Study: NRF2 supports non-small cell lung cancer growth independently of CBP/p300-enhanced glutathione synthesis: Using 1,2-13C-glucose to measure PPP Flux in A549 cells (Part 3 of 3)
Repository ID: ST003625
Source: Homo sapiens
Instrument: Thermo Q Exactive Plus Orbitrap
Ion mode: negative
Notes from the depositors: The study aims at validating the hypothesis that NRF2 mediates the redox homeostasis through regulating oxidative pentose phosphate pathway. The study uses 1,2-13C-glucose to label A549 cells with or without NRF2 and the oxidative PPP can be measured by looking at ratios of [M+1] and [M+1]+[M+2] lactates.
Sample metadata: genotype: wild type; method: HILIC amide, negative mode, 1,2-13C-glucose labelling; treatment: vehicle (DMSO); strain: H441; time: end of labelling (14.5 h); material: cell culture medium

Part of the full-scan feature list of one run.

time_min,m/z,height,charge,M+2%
0.13,91.029,1.3e6,-,-
0.13,145.050,6.2e5,-,-
0.13,122.035,5.2e5,-,-
0.13,143.035,5.1e5,-,-
0.13,155.035,4.7e5,-,-
0.13,157.051,4.5e5,-,-
0.13,120.056,3.4e5,-,-
0.13,124.051,2.6e5,-,-
0.13,170.046,2.3e5,-,-
0.13,156.030,2.0e5,-,-
0.13,169.050,1.5e5,-,-
0.13,168.030,1.3e5,-,-
0.13,167.035,1.3e5,-,-
0.13,182.046,1.2e5,-,-
0.13,123.019,1.0e5,-,-
0.13,61.986,9.3e4,-,-
0.14,134.893,1.2e6,-,-
0.14,232.975,4.9e5,-,-
0.14,85.998,4.5e5,-,-
0.14,95.024,2.3e5,-,-
0.14,112.998,2.2e5,-,-
0.14,72.992,1.9e5,-,-
0.14,122.024,1.7e5,-,-
0.14,66.008,1.5e5,-,-
0.14,128.009,1.3e5,-,-
0.14,268.942,1.0e5,-,-
0.14,137.023,8.0e5,-,-
0.14,114.935,7.1e5,-,-
0.14,123.901,5.3e5,-,-
0.14,229.050,4.6e5,1,-
0.14,115.039,4.5e5,-,-
0.14,131.034,3.7e5,-,-
0.14,257.939,3.6e5,-,-
0.14,135.044,3.6e5,-,-
0.14,138.019,3.4e5,-,-
0.14,213.055,3.4e5,-,-
0.14,115.002,3.2e5,-,-
0.14,143.070,3.0e5,-,-
0.14,75.007,2.9e5,-,-
0.14,116.933,2.9e5,-,-
0.14,125.899,2.7e5,-,-
0.14,112.039,2.6e5,-,-
0.14,101.023,2.6e5,-,-
0.14,181.013,2.6e5,-,-
0.14,96.008,2.5e5,-,-
0.14,116.034,2.1e5,-,-
0.14,118.029,1.9e5,-,-
0.14,89.023,1.9e5,-,-
0.14,93.033,1.8e5,-,-
0.14,129.018,1.6e5,-,-
0.14,130.050,1.6e5,-,-
0.14,137.009,1.5e5,-,-
0.14,151.039,1.5e5,-,-
0.14,128.034,1.5e5,-,-
0.14,136.039,1.5e5,-,-
0.14,141.055,1.5e5,-,-
0.14,155.070,1.4e5,-,-
0.14,126.055,1.4e5,-,-
0.14,103.039,1.4e5,-,-
0.14,108.044,1.4e5,-,-
0.14,110.023,1.3e5,-,-
0.14,114.018,1.3e5,-,-
0.14,136.025,1.3e5,-,-
0.14,113.023,1.3e5,-,-
0.14,117.054,1.3e5,-,-
0.14,127.039,1.3e5,-,-
0.14,144.065,1.2e5,-,-
0.14,169.086,1.2e5,-,-
0.14,94.029,1.2e5,-,-
0.14,171.066,1.2e5,-,-
0.14,153.030,1.2e5,-,-
0.14,179.034,1.1e5,-,-
0.14,152.034,1.1e5,-,-
0.14,185.081,1.1e5,-,-
0.14,149.060,1.1e5,-,-
0.14,259.936,1.1e5,-,-
0.14,153.019,1.1e5,-,-
0.14,113.060,1.0e5,-,-
0.14,187.060,9.8e4,-,-
0.14,182.009,9.5e4,-,-
0.14,173.081,9.5e4,-,-
0.14,156.944,9.4e4,-,-
0.14,139.014,9.1e4,-,-
0.14,131.070,9.1e4,-,-
0.14,127.025,8.7e4,-,-
0.14,124.039,8.6e4,-,-
0.14,96.959,8.5e4,-,-
0.14,197.118,8.5e4,-,-
0.14,142.050,8.3e4,-,-
0.14,173.045,8.3e4,-,-
0.15,167.877,3.3e5,-,-
0.15,132.867,3.0e5,-,-
0.15,146.907,2.2e5,-,-
0.15,248.849,2.2e5,-,-
0.15,112.014,2.1e5,-,-
0.15,346.872,1.7e5,-,-
0.15,139.998,1.2e5,-,-
0.15,178.842,1.1e5,-,-
0.15,148.905,9.6e4,-,-
0.15,180.839,9.3e4,-,-
0.15,337.906,1.2e6,1,49
0.15,560.876,2.0e5,-,-
0.15,176.842,1.6e5,-,-
0.15,348.869,1.5e5,-,-
0.15,370.916,1.4e5,-,-
0.15,562.874,9.7e4,-,-
0.15,132.995,8.5e4,-,-
0.16,249.099,3.5e5,-,-
0.16,169.876,2.6e5,-,-
0.16,117.927,9.4e5,-,-
0.16,73.028,9.3e5,-,-
0.16,65.013,9.1e5,-,-
0.16,171.873,1.1e5,-,-
0.17,98.023,6.0e5,-,-
0.17,136.990,1.5e5,-,-
0.17,268.094,8.8e4,-,-
0.17,100.039,8.4e4,-,-
0.17,112.984,5.3e5,-,-
0.17,202.987,4.7e5,1,-
0.17,99.924,1.5e5,-,-
0.17,99.044,1.0e5,-,-
0.17,111.008,9.3e4,-,-
0.18,119.034,1.0e6,-,-
0.18,73.028,1.0e6,-,-
0.18,101.059,9.3e5,-,-
0.18,134.046,4.7e5,-,-
0.18,159.938,2.1e5,-,-
0.18,85.028,2.1e5,-,-
0.18,111.019,1.1e5,-,-
0.18,74.023,8.9e4,-,-
0.18,87.044,9.3e5,-,-
0.18,135.970,9.0e5,-,-
0.18,248.846,4.5e5,-,-
0.18,135.019,2.2e5,-,-
0.18,190.883,1.6e5,-,-
0.18,125.899,1.0e5,-,-
0.19,69.008,1.1e6,-,-
0.19,106.040,1.0e6,-,-
0.19,113.034,9.3e4,-,-
0.19,248.998,8.5e4,-,-
0.20,87.044,8.4e5,-,-
0.20,86.023,2.4e5,-,-
0.20,217.011,1.3e5,-,-
0.20,100.003,1.1e5,-,-
0.20,117.927,1.2e6,-,-
0.20,115.075,7.1e5,-,-
0.20,91.029,3.9e5,-,-
0.20,72.008,2.9e5,-,-
0.20,169.876,2.6e5,-,-
0.20,71.013,1.7e5,-,-
0.21,249.100,4.6e5,-,-
0.21,278.000,2.2e5,-,-
0.21,60.031,1.1e5,-,-
0.23,101.059,9.7e5,-,-
0.23,134.893,1.1e6,-,-
0.24,73.028,8.7e5,-,-
0.24,248.846,4.7e5,-,-
0.24,127.075,1.3e5,-,-
0.25,91.029,5.8e5,-,-
0.25,85.003,4.2e5,-,-
0.25,100.932,2.4e5,-,-
0.25,169.876,2.2e5,-,-
0.26,172.957,8.7e5,-,-
0.27,134.893,1.1e6,-,-
0.27,235.953,9.1e5,-,-
0.27,127.000,8.6e5,-,-
0.27,249.100,4.6e5,-,-
0.27,116.968,8.4e4,-,-
0.27,130.991,6.2e5,-,-
0.27,196.994,2.5e5,-,-
0.27,196.902,1.5e5,-,-
0.28,99.019,1.5e5,-,-
0.28,350.860,9.3e4,-,-
0.29,119.034,1.3e6,-,-
0.30,248.846,4.2e5,-,-
0.31,106.040,7.6e5,-,-
0.31,116.933,1.4e5,-,-
0.31,99.924,1.8e5,-,-
0.31,159.914,9.0e4,-,-
0.32,169.876,2.1e5,-,-
0.32,115.075,8.0e5,-,-
0.32,249.099,4.8e5,-,-
0.32,141.091,1.3e5,-,-
0.33,134.893,1.1e6,-,-
0.33,129.091,6.8e5,-,-
0.33,313.931,3.4e5,-,-
0.33,160.934,2.1e5,-,-
0.33,192.911,2.0e5,-,-
0.33,314.930,1.4e5,-,-
0.33,248.998,1.2e5,-,-
0.33,116.970,1.0e5,-,-
0.33,237.951,9.1e4,-,-
0.33,106.040,8.7e5,-,-
0.34,116.933,1.2e5,-,-
0.34,604.851,8.6e4,-,-
0.35,248.846,5.1e5,-,-
0.35,134.046,5.0e5,1,11
0.35,302.055,1.4e5,-,-
0.35,116.933,1.4e5,-,-
0.35,146.907,1.3e5,-,-
0.35,132.922,2.0e5,-,-
0.35,107.035,1.9e5,-,-
0.35,105.044,1.7e5,-,-
0.35,166.022,1.4e5,-,-
0.35,130.040,9.7e4,-,-
0.36,119.016,1.1e6,-,-
0.36,116.923,8.8e4,-,-
0.37,140.985,3.8e5,-,-
0.37,125.042,1.3e5,-,-
0.37,266.078,9.2e4,-,-
0.37,62.003,1.0e5,-,-
0.38,249.100,4.4e5,-,-
0.38,116.968,8.3e4,-,-
0.38,61.019,1.0e5,-,-
0.39,116.024,1.2e5,-,-
0.40,124.050,9.3e4,-,-
0.40,120.055,8.5e4,-,-
0.40,106.040,6.2e5,-,-
0.41,165.018,1.2e6,-,-
0.41,272.883,6.4e5,-,-
0.41,129.091,6.2e5,-,-
0.41,248.846,5.0e5,-,-
0.41,169.876,2.6e5,-,-
0.41,287.984,1.1e5,-,-
0.41,134.893,1.2e6,-,-
0.41,158.938,1.0e6,-,-
0.41,130.991,7.4e5,-,-
0.41,119.946,2.0e5,-,-
0.41,154.946,1.7e5,-,-
0.41,328.070,1.1e5,-,-
0.41,471.942,1.1e5,-,-
0.41,116.887,1.0e5,-,-
0.41,146.907,1.0e5,-,-
0.42,106.040,8.2e5,-,-
0.44,106.040,7.9e5,-,-
0.44,91.029,6.2e5,-,-
0.44,116.923,9.2e4,-,-
0.44,249.100,5.0e5,-,-
0.44,116.969,1.1e5,-,-
0.45,135.970,1.0e6,-,-
0.45,250.981,8.8e4,-,-
0.45,248.948,8.4e4,-,-
0.45,115.075,7.0e5,-,-
0.45,73.028,7.0e5,-,-
0.45,169.876,2.0e5,-,-
0.45,116.933,1.4e5,-,-
0.45,95.951,1.2e5,-,-
0.45,201.905,9.8e4,-,-
0.45,173.957,9.5e4,-,-
0.48,248.846,4.2e5,-,-
0.48,146.907,8.8e4,-,-
0.49,66.017,1.5e5,-,-
0.49,249.100,4.6e5,-,-
0.49,87.044,4.0e5,-,-
0.49,116.933,1.7e5,-,-
0.49,62.003,1.1e5,-,-
0.50,106.040,6.7e5,-,-
0.50,140.985,3.7e5,-,-
0.50,116.968,9.1e4,-,-
0.52,106.040,1.2e6,-,-
0.52,107.035,1.3e5,-,-
0.52,134.894,1.1e6,-,-
0.52,158.938,9.2e5,-,-
0.52,248.846,5.0e5,-,-
0.52,66.017,1.6e5,-,-
0.52,99.924,1.4e5,-,-
0.53,223.019,1.3e5,-,-
0.53,120.037,1.1e5,-,-
0.55,135.970,9.2e5,-,-
0.55,169.876,2.0e5,-,-
0.55,146.907,1.0e5,-,-
0.56,134.893,1.1e6,-,-
0.56,106.040,6.6e5,-,-
0.56,121.943,9.5e4,-,-
0.56,116.923,8.6e4,-,-
0.56,249.002,8.4e4,-,-
0.56,116.933,1.3e5,-,-
0.56,116.971,8.7e4,-,-
0.56,248.998,8.6e4,-,-
0.58,62.003,1.0e5,-,-
0.58,116.969,9.8e4,-,-
0.59,249.100,4.9e5,-,-
0.59,106.040,4.8e5,-,-
0.59,606.851,9.1e4,-,-
0.60,60.014,8.6e4,-,-
0.60,134.893,1.1e6,-,-
0.60,174.954,8.3e4,-,-
0.61,248.846,4.6e5,-,-
0.61,169.876,1.7e5,-,-
0.62,99.924,1.3e5,-,-
0.63,116.933,1.6e5,-,-
0.63,298.060,8.3e4,-,-
0.64,249.099,5.1e5,-,-
0.64,99.924,1.6e5,-,-
0.64,248.952,1.5e5,-,-
0.64,354.086,1.1e5,-,-
0.64,248.998,1.1e5,-,-
0.64,116.968,9.3e4,-,-
0.64,209.934,8.8e4,-,-
0.64,169.876,1.8e5,-,-
0.64,425.123,1.3e5,-,-
0.65,305.082,4.2e5,1,-
0.66,213.982,1.6e5,-,-
0.66,116.933,1.5e5,-,-
0.66,86.023,1.2e5,-,-
0.66,63.991,1.0e5,-,-
0.66,134.893,1.1e6,-,-
0.66,127.000,9.5e5,-,-
0.66,106.040,5.0e5,-,-
0.66,82.040,1.0e5,-,-
0.67,248.846,5.1e5,-,-
0.67,130.956,1.0e5,-,-
0.67,398.123,9.2e4,-,-
0.67,241.181,8.9e4,-,-
0.67,157.005,8.7e4,-,-
0.67,232.979,1.5e5,-,-
0.70,119.016,1.1e6,-,-
0.70,208.934,7.3e5,-,-
0.70,130.991,6.8e5,-,-
0.70,222.968,1.1e5,-,-
0.70,213.055,4.3e5,1,-
0.70,232.924,2.7e5,-,-
0.70,286.911,1.6e5,-,-
0.71,169.876,1.9e5,-,-
0.71,256.961,1.5e5,-,-
0.71,195.905,5.7e5,-,-
0.71,210.931,2.8e5,-,-
0.72,134.893,1.1e6,-,-
0.72,273.883,1.6e5,-,-
0.72,249.100,4.7e5,-,-
0.72,327.087,1.0e5,-,-
0.73,140.985,3.5e5,-,-
0.74,116.933,1.7e5,-,-
0.75,248.846,5.1e5,-,-
0.77,134.893,9.8e5,-,-
0.77,112.954,1.1e5,-,-
0.77,116.968,9.6e4,-,-
0.77,106.040,4.5e5,-,-
0.77,249.100,4.5e5,-,-
0.77,173.003,1.6e5,-,-
0.78,292.946,1.1e5,-,-
0.78,107.035,2.3e5,-,-
0.78,132.056,1.2e5,-,-
0.78,133.051,9.4e4,-,-
0.79,116.933,1.3e5,-,-
0.79,169.876,1.8e5,-,-
0.80,118.003,2.6e5,-,-
0.81,90.008,6.3e5,-,-
0.82,109.998,1.1e5,-,-
0.82,144.019,8.6e4,-,-
0.82,273.127,4.7e5,-,-
0.82,105.959,4.5e5,-,-
0.82,100.945,1.2e5,-,-
0.82,116.923,9.1e4,-,-
0.82,116.968,8.3e4,-,-
0.82,98.948,4.3e5,-,-
0.82,473.282,1.9e5,1,-
0.82,116.933,1.4e5,-,-
0.83,119.034,1.3e6,-,-
0.83,106.040,3.6e5,-,-
0.83,112.998,1.0e5,-,-
0.83,116.887,8.7e4,-,-
0.83,236.953,5.5e5,-,-
0.83,132.019,4.1e5,-,-
0.83,169.876,2.2e5,-,-
0.83,122.024,1.5e5,-,-
0.83,273.629,1.3e5,-,-
0.84,94.003,5.3e5,-,-
0.84,321.210,2.8e5,-,-
0.84,303.013,1.7e5,-,-
0.84,350.125,1.1e5,-,-
0.84,60.017,2.9e5,-,-
0.84,309.174,2.4e5,-,-
0.84,279.164,1.7e5,1,-
0.84,439.113,1.5e5,-,-
0.84,337.205,8.7e4,-,-
0.85,353.200,9.8e4,-,-
0.85,268.094,8.6e4,-,-
0.85,339.200,1.0e6,1,-
0.86,93.008,4.8e5,-,-
0.86,249.100,4.0e5,-,-
0.86,60.031,1.3e5,-,-
0.86,106.040,1.2e6,-,-
0.86,163.025,1.7e5,-,-
0.86,107.035,1.5e5,-,-
0.86,601.533,1.3e5,-,-
0.86,96.959,1.2e5,-,-
0.86,279.127,1.1e5,-,-
0.87,187.006,5.3e5,1,-
0.87,158.974,4.0e5,-,-
0.87,115.919,1.7e5,-,-
0.87,248.994,1.3e5,-,-
0.87,305.023,1.3e5,-,-
0.87,60.001,1.3e5,-,-
0.87,319.231,1.2e5,-,-
0.87,116.886,9.6e4,-,-
0.87,194.988,9.4e4,-,-
0.87,341.160,8.3e4,-,-
0.88,248.846,4.9e5,-,-
0.88,172.990,1.5e5,-,-
